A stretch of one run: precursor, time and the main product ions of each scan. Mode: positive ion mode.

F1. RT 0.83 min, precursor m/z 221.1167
peak_mz = 133.1004; 137.0585; 147.0793; 161.0591; 161.0949; 163.0743; 165.0536; 165.0902; 175.0743; 175.1109; 179.1057; 193.0846; 193.1209; 203.0687; 203.0824; 203.1046; 203.1418; 221.1140
Rel. Int. = 33; 24; 33; 47; 94; 28; 367; 27; 35; 62; 255; 32; 52; 44; 19; 90; 25; 999

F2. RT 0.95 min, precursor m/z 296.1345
peak_mz = 55.9240; 79.0480; 91.9437; 132.9641; 149.9987; 174.9148; 180.1006; 250.1052; 278.0618; 278.1027; 278.1179; 279.0971; 296.1326
Rel. Int. = 8; 8; 9; 9; 8; 10; 178; 14; 10; 27; 10; 19; 999

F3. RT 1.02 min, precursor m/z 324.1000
peak_mz = 93.9956; 95.0601; 96.0677; 98.8819; 127.0323; 149.9909; 152.0607; 160.0417; 188.8605; 191.0358; 193.0430; 222.8374; 237.0698; 249.0701; 295.8161; 306.1046; 306.1400; 307.1287
Rel. Int. = 252; 485; 383; 370; 470; 252; 231; 250; 226; 255; 609; 252; 746; 684; 248; 999; 403; 358

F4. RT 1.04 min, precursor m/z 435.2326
peak_mz = 90.0120; 98.9834; 116.9415; 119.0721; 119.8834; 128.9270; 169.7973; 230.7744; 245.1485; 249.2240; 269.7566; 373.0991; 379.9252; 389.0933; 412.4666; 417.0842; 417.1263; 435.2314
Rel. Int. = 16; 17; 16; 16; 29; 16; 19; 17; 133; 17; 28; 20; 18; 17; 18; 47; 40; 999

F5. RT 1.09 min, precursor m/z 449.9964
peak_mz = 59.0599; 188.0697; 194.0270; 220.0409; 221.0495; 264.0309; 265.0390; 432.1331; 449.9959
Rel. Int. = 231; 47; 25; 46; 639; 87; 999; 25; 226

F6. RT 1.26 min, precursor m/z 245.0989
peak_mz = 83.0480; 181.0961; 185.0734; 185.0909; 186.0748; 199.1100; 199.1473; 203.1014; 217.0838; 227.0691; 227.1023; 245.0969
Rel. Int. = 10; 28; 19; 71; 26; 13; 15; 429; 11; 13; 34; 999

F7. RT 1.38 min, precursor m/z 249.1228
peak_mz = 122.0719; 147.1167; 149.0950; 151.0376; 158.0958; 172.0985; 175.0732; 175.1117; 187.1219; 189.0900; 202.0844; 203.1049; 203.1415; 207.0997; 230.9432; 231.1115; 231.1362; 249.1233
Rel. Int. = 57; 10; 14; 16; 33; 14; 15; 13; 301; 19; 65; 27; 33; 16; 17; 153; 41; 999

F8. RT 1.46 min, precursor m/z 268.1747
peak_mz = 59.8926; 60.9270; 92.0307; 96.0563; 116.9116; 127.1225; 131.0262; 185.0229; 208.0959; 220.9094; 222.0748; 232.0949; 236.0939; 238.0621; 250.0695; 250.1057; 250.1428; 261.8135
Rel. Int. = 70; 69; 70; 72; 65; 69; 83; 83; 69; 66; 152; 76; 65; 72; 166; 999; 132; 66

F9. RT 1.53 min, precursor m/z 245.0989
peak_mz = 82.9033; 94.0193; 129.0679; 133.0272; 134.1619; 157.0995; 171.1168; 173.0245; 175.1465; 189.0914; 198.9023; 199.1118; 203.1063; 217.1219; 227.0698; 227.1064; 227.1441; 245.0981
Rel. Int. = 8; 8; 9; 8; 8; 15; 14; 8; 8; 10; 9; 17; 25; 19; 15; 18; 18; 999

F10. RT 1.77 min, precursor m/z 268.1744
peak_mz = 81.0461; 85.0407; 87.8908; 94.0738; 102.0986; 117.9181; 149.1879; 208.9608; 222.0741; 222.1113; 232.0965; 232.1725; 244.8844; 250.0700; 250.1053; 250.1262
Rel. Int. = 205; 327; 364; 214; 223; 213; 385; 240; 260; 363; 353; 219; 240; 520; 999; 487

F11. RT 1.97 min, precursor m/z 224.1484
peak_mz = 97.9772; 104.1033; 122.0526; 139.8364; 165.0885; 177.9539; 178.0850; 187.0289; 196.0966; 200.9702; 206.0420; 206.0780; 206.1176
Rel. Int. = 159; 186; 162; 159; 160; 197; 449; 198; 321; 220; 226; 999; 543

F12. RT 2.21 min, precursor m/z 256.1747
peak_mz = 68.0769; 71.0250; 74.0741; 84.9329; 127.1209; 142.9648; 144.9802; 145.1829; 180.1077; 196.1323; 207.2461; 210.0756; 220.0917; 238.0703; 238.1065
Rel. Int. = 356; 420; 363; 444; 566; 365; 397; 373; 388; 608; 344; 766; 407; 623; 999

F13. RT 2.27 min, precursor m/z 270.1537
peak_mz = 61.9334; 152.8448; 206.0804; 210.1473; 224.0910; 233.8832; 234.0761; 238.0327; 252.0845; 252.1226; 252.1590
Rel. Int. = 173; 187; 214; 296; 637; 189; 442; 341; 999; 319; 479

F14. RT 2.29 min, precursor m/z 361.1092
peak_mz = 69.9073; 90.9996; 152.8425; 244.0420; 269.0798; 275.1021; 287.0909; 297.0796; 297.1128; 299.0985; 301.1145; 315.0878; 315.1293; 333.1422; 343.0868; 343.1236; 344.1099; 361.1046
Rel. Int. = 16; 18; 17; 16; 24; 25; 25; 16; 18; 18; 16; 27; 40; 17; 31; 80; 25; 999

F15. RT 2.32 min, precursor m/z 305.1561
peak_mz = 97.0038; 111.0195; 144.0753; 173.0941; 195.0770; 209.0905; 213.0878; 245.0914; 259.0945; 259.1414; 261.1221; 263.1015; 273.0874; 277.1148; 283.0678; 287.1006; 287.1348; 287.1642
Rel. Int. = 326; 489; 203; 144; 586; 227; 160; 190; 201; 339; 196; 509; 211; 217; 136; 999; 342; 209

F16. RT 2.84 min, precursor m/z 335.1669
peak_mz = 85.0284; 113.0233; 185.0251; 203.0363; 206.0792; 243.1020; 251.0464; 271.0971; 275.0967; 289.1159; 290.1027; 299.0992; 303.1394; 307.1284; 317.1105; 317.1492; 318.0954; 335.1648
Rel. Int. = 9; 10; 23; 21; 9; 10; 12; 15; 11; 31; 9; 16; 313; 11; 70; 43; 19; 999

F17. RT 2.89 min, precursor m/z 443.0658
peak_mz = 72.0563; 185.0908; 198.9601; 200.1149; 207.0608; 244.1036; 245.1114; 259.1285; 267.0817; 315.1534; 318.1017; 381.1497; 407.1266; 425.1387
Rel. Int. = 76; 388; 553; 21; 26; 421; 999; 51; 106; 100; 20; 29; 25; 187

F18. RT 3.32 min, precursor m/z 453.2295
peak_mz = 100.8652; 278.0352; 329.1003; 339.1025; 371.1079; 371.1515; 385.0957; 389.1240; 391.1328; 407.1389; 409.1410; 417.1156; 417.1617; 421.1110; 435.1263; 435.1717; 435.2172; 453.2262
Rel. Int. = 5; 5; 5; 7; 5; 10; 7; 12; 11; 9; 8; 10; 11; 9; 16; 12; 187; 999

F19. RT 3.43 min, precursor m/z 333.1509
peak_mz = 173.0950; 215.1044; 241.0838; 241.1207; 245.1155; 255.1003; 259.1310; 269.1157; 273.1112; 287.0912; 287.1276; 301.1157; 305.1080; 305.1456; 315.0891; 315.1273; 316.1149; 333.1470
Rel. Int. = 15; 16; 15; 25; 24; 17; 16; 24; 25; 19; 38; 14; 17; 21; 32; 61; 19; 999

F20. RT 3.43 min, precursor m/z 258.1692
peak_mz = 58.0413; 77.0879; 84.8836; 86.0885; 106.1240; 149.0313; 149.9926; 160.8474; 188.2202; 211.2399; 214.0418; 217.8324; 230.1166; 234.8842; 238.0867; 240.0657; 240.1011; 255.0209
Rel. Int. = 349; 334; 399; 356; 348; 384; 352; 338; 532; 347; 825; 357; 999; 338; 418; 452; 666; 550

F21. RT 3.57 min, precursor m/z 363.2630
peak_mz = 243.1010; 257.1172; 271.0970; 271.1312; 273.1114; 281.1177; 299.0907; 299.1247; 303.1261; 317.1019; 317.1398; 327.1240; 327.1587; 331.1265; 335.1595; 345.0966; 345.1368; 363.2620
Rel. Int. = 7; 8; 6; 10; 8; 7; 7; 16; 10; 12; 19; 9; 6; 13; 6; 12; 34; 999

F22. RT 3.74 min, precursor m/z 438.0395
peak_mz = 146.0444; 152.0694; 173.0958; 178.0855; 191.1051; 192.1006; 238.1054; 248.1275; 252.1218; 264.1220; 265.1288; 266.1372; 293.1250; 296.1104; 310.1279; 311.1339; 420.1624; 438.0355
Rel. Int. = 90; 102; 79; 88; 96; 175; 476; 136; 656; 100; 196; 999; 115; 284; 117; 784; 102; 93

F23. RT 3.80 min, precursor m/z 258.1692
peak_mz = 95.0324; 105.0241; 111.0449; 115.8757; 157.8996; 183.9248; 184.0760; 214.0400; 223.1727; 228.0546; 230.0568; 230.0802; 230.1181; 238.0399; 240.0651; 242.0338; 243.1160; 255.0215
Rel. Int. = 381; 365; 401; 430; 428; 381; 408; 814; 413; 823; 410; 825; 696; 999; 578; 743; 425; 428

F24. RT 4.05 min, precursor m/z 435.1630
peak_mz = 309.1466; 311.1250; 325.1423; 329.1372; 343.1557; 345.1698; 357.1334; 371.1486; 373.1227; 373.1632; 375.1461; 389.1628; 391.1322; 391.1706; 399.1418; 403.1380; 417.1534; 435.1664
Rel. Int. = 34; 35; 36; 42; 41; 38; 42; 71; 41; 39; 68; 84; 52; 50; 54; 42; 175; 999

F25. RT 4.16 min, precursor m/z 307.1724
peak_mz = 185.1355; 186.1388; 307.1716
Rel. Int. = 999; 68; 841

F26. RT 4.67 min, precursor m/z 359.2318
peak_mz = 85.0388; 122.0956; 133.1004; 135.0793; 149.0951; 161.0950; 164.1058; 176.1057; 178.1214; 196.1319; 205.1322; 233.1272; 251.1373; 312.1933; 313.1415; 341.1352; 341.2201; 359.2326
Rel. Int. = 53; 76; 118; 158; 245; 153; 189; 90; 99; 177; 999; 77; 121; 51; 77; 89; 60; 970

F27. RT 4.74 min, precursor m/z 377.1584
peak_mz = 229.1207; 239.1421; 257.1158; 271.1308; 285.1467; 289.1423; 295.1312; 299.1266; 313.1417; 315.1567; 317.1388; 323.1263; 331.1143; 331.1523; 333.1303; 341.1361; 359.1094; 359.1472
Rel. Int. = 207; 184; 202; 260; 440; 227; 216; 209; 574; 270; 210; 210; 238; 718; 245; 358; 454; 999

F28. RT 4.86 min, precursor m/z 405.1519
peak_mz = 249.0424; 267.1358; 315.1202; 323.1281; 341.1406; 341.1687; 343.1508; 345.1336; 345.1717; 345.2226; 359.1482; 359.1848; 361.1628; 369.1678; 373.1264; 387.1380; 387.1826; 405.1480
Rel. Int. = 31; 26; 25; 27; 62; 61; 41; 44; 40; 56; 77; 37; 49; 33; 27; 101; 66; 999

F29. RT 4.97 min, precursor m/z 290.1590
peak_mz = 63.9123; 70.0655; 112.9760; 121.9189; 156.9781; 187.9911; 212.8509; 217.0361; 230.0812; 244.0976; 244.1397; 258.0784; 262.1072; 266.0176; 272.0909; 272.1304; 272.1682; 284.1534
Rel. Int. = 425; 400; 464; 397; 435; 424; 400; 440; 450; 695; 969; 436; 479; 466; 636; 999; 896; 414

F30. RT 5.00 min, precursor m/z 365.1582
peak_mz = 109.0637; 245.1159; 255.1356; 257.1491; 259.0943; 259.1305; 273.1465; 277.1412; 283.1307; 287.1257; 301.1422; 303.1554; 305.1359; 319.1522; 329.1343; 347.1050; 347.1454; 365.1537
Rel. Int. = 43; 41; 47; 56; 42; 78; 74; 44; 67; 56; 117; 53; 60; 114; 78; 59; 174; 999

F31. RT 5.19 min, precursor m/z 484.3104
peak_mz = 89.0589; 132.9621; 133.0849; 201.1109; 225.7552; 245.1367; 289.1631; 333.1897; 377.2111; 409.1720; 421.2380; 441.1543; 441.2098
Rel. Int. = 48; 22; 73; 999; 22; 302; 306; 134; 40; 23; 77; 21; 20

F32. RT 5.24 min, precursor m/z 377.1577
peak_mz = 243.1368; 271.1317; 285.1470; 287.1635; 295.1320; 299.1260; 313.1413; 313.1782; 315.1560; 317.1346; 331.1518; 331.1884; 333.1660; 341.1356; 345.1308; 359.1466; 359.1833; 377.1526
Rel. Int. = 30; 25; 41; 28; 29; 32; 79; 38; 48; 58; 92; 30; 29; 44; 37; 131; 37; 999

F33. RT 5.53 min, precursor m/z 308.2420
peak_mz = 56.9077; 61.0603; 63.0079; 124.8503; 125.9764; 248.1280; 259.9002; 262.1475; 290.1395; 290.1758; 291.1631
Rel. Int. = 348; 349; 322; 358; 365; 422; 412; 824; 999; 736; 408

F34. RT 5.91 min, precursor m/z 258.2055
peak_mz = 63.0120; 91.9722; 108.8447; 119.8729; 121.0436; 125.8762; 179.0209; 201.9622; 214.0396; 216.7574; 238.0414; 242.0351; 255.0206
Rel. Int. = 253; 259; 245; 261; 278; 391; 232; 292; 999; 262; 740; 510; 450

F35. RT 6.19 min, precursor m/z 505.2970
peak_mz = 53.9927; 67.9743; 110.9550; 135.0797; 258.1057; 302.0666; 309.2488; 364.7113; 389.2763; 469.3048; 487.2435; 487.3131; 505.2915
Rel. Int. = 13; 14; 16; 15; 15; 15; 15; 13; 32; 66; 17; 577; 999

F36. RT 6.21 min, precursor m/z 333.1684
peak_mz = 173.0947; 213.1263; 227.1416; 241.1565; 245.1139; 245.1522; 255.1354; 259.1305; 269.1517; 271.1669; 273.1109; 273.1462; 287.1622; 287.1962; 297.1458; 315.1218; 315.1562; 315.1928
Rel. Int. = 239; 230; 237; 430; 239; 309; 366; 211; 652; 233; 286; 494; 939; 228; 309; 270; 999; 447

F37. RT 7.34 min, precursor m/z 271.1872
peak_mz = 53.9876; 66.9276; 174.0547; 211.0722; 211.1100; 211.1472; 225.1259; 225.1617; 229.1204; 229.1568; 233.2134; 240.2314; 243.1367; 243.1731; 253.0826; 253.1203; 253.1568; 271.1885
Rel. Int. = 21; 21; 22; 33; 40; 51; 42; 24; 36; 33; 23; 73; 24; 39; 22; 36; 54; 999

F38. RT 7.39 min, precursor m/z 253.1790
peak_mz = 95.0850; 109.0637; 109.1003; 121.0997; 125.0954; 137.0957; 149.1314; 159.1154; 167.1417; 175.1120; 177.1259; 195.1364; 207.1367; 217.1583; 221.1166; 235.1319; 235.1664; 253.1761
Rel. Int. = 79; 81; 213; 138; 59; 122; 811; 180; 184; 64; 360; 184; 61; 57; 73; 83; 165; 999

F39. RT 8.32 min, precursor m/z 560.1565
peak_mz = 96.0799; 97.0638; 114.0901; 139.1102; 186.0661; 295.1066; 328.0818; 345.0016; 347.0775; 365.0901; 375.0719; 393.0822; 401.0618; 429.0584; 444.1068; 472.1024; 524.1279; 542.1451
Rel. Int. = 999; 297; 225; 234; 274; 193; 175; 183; 427; 334; 206; 192; 159; 190; 271; 727; 229; 625

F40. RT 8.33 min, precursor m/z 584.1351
peak_mz = 88.9281; 109.9442; 205.1373; 206.0627; 210.9082; 248.9492; 260.7986; 331.8080; 408.1718; 415.6555; 456.1747; 474.2028; 494.8594; 510.1823; 512.1811; 546.1605; 548.1566; 584.1299
Rel. Int. = 77; 63; 70; 71; 71; 89; 70; 72; 77; 68; 73; 143; 69; 512; 168; 552; 999; 239

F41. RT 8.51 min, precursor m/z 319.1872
peak_mz = 62.9303; 119.9775; 177.0906; 182.8222; 227.1059; 227.1428; 235.2768; 241.1229; 259.1320; 273.1462; 273.1842; 275.8945; 283.1688; 287.1266; 301.1447; 301.1784; 315.0914; 319.1879
Rel. Int. = 28; 27; 30; 31; 46; 29; 33; 30; 73; 49; 54; 27; 31; 29; 91; 78; 29; 999

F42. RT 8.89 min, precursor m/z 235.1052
peak_mz = 111.0528; 151.0380; 152.0412; 235.1046
Rel. Int. = 165; 466; 13; 999

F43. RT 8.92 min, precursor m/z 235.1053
peak_mz = 111.0527; 151.0379; 235.1046
Rel. Int. = 148; 430; 999

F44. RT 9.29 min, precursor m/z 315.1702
peak_mz = 114.9607; 115.9669; 116.9731; 153.1016; 154.1077; 155.1113; 170.0848; 171.0883; 181.0857; 186.1639; 315.1695
Rel. Int. = 31; 19; 19; 30; 485; 38; 870; 67; 24; 40; 999

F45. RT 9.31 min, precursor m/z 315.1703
peak_mz = 114.9605; 153.1013; 154.1076; 170.0847; 181.0858; 186.1638; 283.1121; 315.1691
Rel. Int. = 21; 23; 343; 583; 20; 29; 17; 999

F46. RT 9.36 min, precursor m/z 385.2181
peak_mz = 71.9356; 80.0884; 91.0418; 119.0212; 134.0252; 140.1661; 182.9702; 236.8307; 324.3241; 331.1913; 364.9423; 367.2245; 385.2188
Rel. Int. = 28; 26; 24; 30; 29; 24; 27; 28; 999; 33; 31; 43; 730

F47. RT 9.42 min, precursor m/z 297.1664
peak_mz = 57.9518; 83.8874; 100.1363; 108.9998; 116.9041; 127.9112; 129.0322; 159.1167; 195.1375; 203.8219; 223.1501; 241.1208; 269.1516; 269.9750
Rel. Int. = 616; 604; 615; 670; 638; 659; 564; 647; 701; 663; 781; 685; 999; 702

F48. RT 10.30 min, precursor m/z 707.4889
peak_mz = 51.9194; 74.0683; 81.9606; 97.1260; 110.0434; 126.0455; 131.8945; 184.0720; 192.0176; 236.0504; 275.7348; 280.1413; 286.3336; 481.3097; 513.2791; 568.5499; 668.1142; 707.4875
Rel. Int. = 25; 28; 25; 28; 28; 27; 44; 102; 31; 27; 28; 26; 28; 106; 29; 29; 29; 999

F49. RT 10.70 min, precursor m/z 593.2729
peak_mz = 124.0051; 334.2390; 335.2422; 352.2493; 353.2531; 405.2184; 421.2146; 435.2678; 447.3049; 460.2175; 461.2250; 520.2363; 533.2510; 534.2531; 557.4352; 561.2362; 565.2711; 593.2717
Rel. Int. = 20; 79; 59; 39; 36; 8; 11; 8; 13; 23; 8; 8; 173; 56; 8; 9; 12; 999

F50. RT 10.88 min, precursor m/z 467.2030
peak_mz = 95.0847; 109.1002; 173.1166; 198.9634; 224.9426; 242.9529; 311.0878; 355.0773; 467.2016
Rel. Int. = 25; 65; 29; 345; 20; 279; 492; 923; 999

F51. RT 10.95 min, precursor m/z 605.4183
peak_mz = 123.1648; 129.0537; 428.3042; 459.2110; 545.2502; 573.2467; 605.4180
Rel. Int. = 27; 23; 35; 38; 999; 219; 148

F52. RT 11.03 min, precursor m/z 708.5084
peak_mz = 227.1989; 439.2003; 495.2625; 551.3246; 607.3871; 663.4484
Rel. Int. = 22; 77; 985; 999; 333; 38

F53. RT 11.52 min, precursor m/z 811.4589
peak_mz = 230.9894; 249.0003; 270.9839; 273.1783; 288.9939; 301.2094; 325.2335; 329.0252; 357.2372; 375.2474; 481.3091; 555.2169; 556.2215; 583.2477; 584.2518; 585.4444; 586.4435; 811.4548
Rel. Int. = 34; 26; 234; 118; 48; 106; 66; 129; 23; 111; 25; 999; 197; 952; 195; 264; 48; 945

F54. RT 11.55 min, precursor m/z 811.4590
peak_mz = 230.9919; 249.0031; 270.9843; 273.1783; 285.2415; 288.9943; 301.2105; 325.2336; 329.0252; 330.0293; 375.2480; 555.2167; 556.2203; 583.2476; 584.2499; 585.4447; 586.4484; 811.4545
Rel. Int. = 50; 28; 245; 95; 35; 51; 109; 49; 126; 20; 96; 999; 159; 893; 181; 264; 43; 892

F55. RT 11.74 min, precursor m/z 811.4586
peak_mz = 182.8357; 230.9899; 249.0017; 270.9841; 273.1790; 288.9932; 301.2086; 307.2235; 325.2325; 329.0259; 375.2461; 481.3051; 555.2166; 556.2220; 583.2478; 584.2512; 585.4447; 811.4545
Rel. Int. = 23; 30; 23; 214; 96; 36; 107; 24; 38; 107; 45; 29; 999; 81; 911; 71; 189; 899

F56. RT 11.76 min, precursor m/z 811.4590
peak_mz = 187.9993; 230.9925; 244.0251; 270.9836; 273.1781; 288.9968; 301.2098; 325.2339; 329.0257; 375.2481; 509.7760; 555.2168; 556.2148; 583.2480; 584.2550; 585.4446; 603.7679; 811.4551
Rel. Int. = 26; 38; 23; 182; 65; 37; 75; 40; 103; 65; 24; 980; 78; 905; 83; 239; 25; 999

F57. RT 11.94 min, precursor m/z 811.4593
peak_mz = 230.9915; 270.9848; 273.1775; 288.9960; 301.2091; 325.2335; 329.0258; 375.2484; 385.7808; 481.3109; 531.8742; 555.2172; 578.8463; 583.2488; 584.2498; 585.4460; 694.7344; 811.4559
Rel. Int. = 27; 170; 104; 39; 68; 52; 72; 92; 26; 23; 22; 922; 22; 867; 26; 260; 23; 999

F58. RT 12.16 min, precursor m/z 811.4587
peak_mz = 115.8848; 129.0545; 187.1364; 230.9912; 235.9071; 270.9848; 273.1777; 301.2087; 329.0248; 367.4389; 375.2472; 407.3864; 420.3276; 533.2615; 555.2164; 583.2482; 585.4442; 811.4563
Rel. Int. = 34; 40; 35; 50; 36; 132; 77; 84; 78; 35; 49; 36; 37; 67; 733; 826; 181; 999

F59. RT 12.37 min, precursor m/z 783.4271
peak_mz = 270.9841; 273.1782; 288.9946; 329.0251; 555.2169; 556.2202; 783.4239
Rel. Int. = 104; 89; 22; 51; 999; 217; 453

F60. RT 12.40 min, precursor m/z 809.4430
peak_mz = 270.9840; 273.1790; 288.9949; 299.1925; 329.0246; 555.2171; 556.2188; 581.2325; 809.4395
Rel. Int. = 160; 49; 27; 68; 82; 999; 39; 540; 819

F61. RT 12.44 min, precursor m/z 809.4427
peak_mz = 230.9920; 270.9841; 273.1790; 288.9947; 299.1939; 329.0249; 555.2170; 556.2207; 581.2322; 582.2346; 809.4397
Rel. Int. = 22; 150; 52; 33; 92; 84; 999; 117; 563; 66; 751

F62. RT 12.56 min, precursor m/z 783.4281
peak_mz = 270.9843; 273.1785; 329.0255; 555.2173; 556.2207; 557.2175; 783.4247
Rel. Int. = 109; 86; 49; 999; 231; 22; 458

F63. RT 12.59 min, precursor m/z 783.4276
peak_mz = 270.9845; 273.1786; 288.9955; 329.0261; 555.2176; 556.2211; 783.4249
Rel. Int. = 105; 99; 20; 55; 999; 229; 468

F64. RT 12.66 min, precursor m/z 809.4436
peak_mz = 270.9834; 273.1801; 288.9962; 299.1947; 329.0250; 553.2021; 555.2170; 556.2217; 581.2324; 583.2422; 809.4391
Rel. Int. = 158; 49; 25; 103; 86; 28; 999; 35; 678; 25; 889

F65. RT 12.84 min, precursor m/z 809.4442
peak_mz = 83.1059; 162.9795; 213.9409; 244.2252; 270.9839; 271.3164; 273.1773; 299.1927; 329.0248; 353.8873; 459.7512; 553.1948; 555.2165; 581.2318; 583.2396; 601.3368; 710.5447; 809.4386
Rel. Int. = 34; 35; 35; 34; 190; 34; 73; 113; 73; 36; 35; 78; 943; 621; 52; 34; 34; 999

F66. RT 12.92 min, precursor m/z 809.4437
peak_mz = 54.9041; 59.8875; 59.9388; 112.9451; 132.9787; 161.1134; 200.2546; 222.1962; 270.9848; 273.1791; 299.1918; 329.0248; 553.1984; 555.2173; 581.2331; 722.6580; 809.4398
Rel. Int. = 52; 44; 36; 49; 43; 49; 42; 50; 239; 45; 88; 118; 53; 999; 792; 44; 960

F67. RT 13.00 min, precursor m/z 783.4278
peak_mz = 198.9741; 270.9837; 273.1786; 285.2413; 329.0275; 453.7824; 555.2170; 783.4244
Rel. Int. = 28; 120; 88; 24; 46; 22; 999; 533

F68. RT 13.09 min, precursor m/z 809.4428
peak_mz = 77.9275; 147.9370; 266.1841; 270.9847; 273.1790; 288.9943; 299.1949; 326.1599; 329.0249; 371.4012; 555.2168; 581.2320; 724.6013; 739.7684; 751.5203; 809.4398
Rel. Int. = 20; 21; 22; 185; 106; 37; 91; 22; 77; 22; 999; 732; 21; 21; 23; 873

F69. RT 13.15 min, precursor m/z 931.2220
peak_mz = 72.8870; 96.8925; 149.1867; 165.9643; 171.9335; 316.9409; 317.8304; 327.8813; 349.0501; 435.4402; 492.6829; 604.7503; 618.2591; 931.2178
Rel. Int. = 30; 33; 27; 29; 28; 34; 32; 29; 31; 30; 31; 31; 34; 999

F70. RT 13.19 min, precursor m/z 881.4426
peak_mz = 230.9921; 270.9841; 288.9954; 321.1781; 323.1942; 329.0252; 501.2771; 503.2946; 573.1271; 603.2169; 604.2224; 605.2328; 606.2318; 881.4396
Rel. Int. = 28; 252; 41; 142; 170; 148; 29; 25; 20; 999; 68; 748; 54; 877

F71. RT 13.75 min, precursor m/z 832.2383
peak_mz = 91.0565; 149.0436; 167.0544; 221.0833; 225.0415; 239.0932; 281.0488; 285.0069; 299.0597; 344.9722; 355.0670; 359.0259; 373.0775; 415.0336; 418.9929; 555.2162; 556.2188; 604.2141
Rel. Int. = 160; 157; 378; 149; 266; 786; 119; 209; 944; 152; 999; 431; 160; 139; 124; 166; 204; 114

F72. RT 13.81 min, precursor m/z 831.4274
peak_mz = 195.1843; 270.9843; 273.1798; 288.9959; 321.1782; 329.0257; 555.2173; 603.2171; 831.4240
Rel. Int. = 25; 211; 93; 34; 120; 109; 999; 555; 697

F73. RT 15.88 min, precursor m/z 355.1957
peak_mz = 73.0461; 89.0587; 91.0566; 94.1199; 114.0720; 131.0930; 175.9333; 176.9563; 199.0491; 233.1221; 268.9771; 285.0080; 286.9872; 303.0184; 330.9169; 332.2063; 338.6956; 352.4214
Rel. Int. = 88; 84; 861; 60; 119; 61; 60; 61; 63; 66; 270; 999; 108; 381; 64; 62; 68; 68

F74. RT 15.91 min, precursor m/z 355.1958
peak_mz = 50.0091; 73.0280; 73.0466; 87.8669; 91.0566; 100.0587; 107.9250; 114.0735; 142.8465; 143.8961; 160.9855; 244.9229; 264.8369; 268.9762; 285.0079; 286.9881; 303.0191; 310.7780
Rel. Int. = 44; 44; 80; 49; 999; 48; 46; 100; 51; 45; 44; 53; 53; 333; 909; 105; 426; 52

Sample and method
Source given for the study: environmental samples
Mass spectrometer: LTQ Orbitrap Elite
Study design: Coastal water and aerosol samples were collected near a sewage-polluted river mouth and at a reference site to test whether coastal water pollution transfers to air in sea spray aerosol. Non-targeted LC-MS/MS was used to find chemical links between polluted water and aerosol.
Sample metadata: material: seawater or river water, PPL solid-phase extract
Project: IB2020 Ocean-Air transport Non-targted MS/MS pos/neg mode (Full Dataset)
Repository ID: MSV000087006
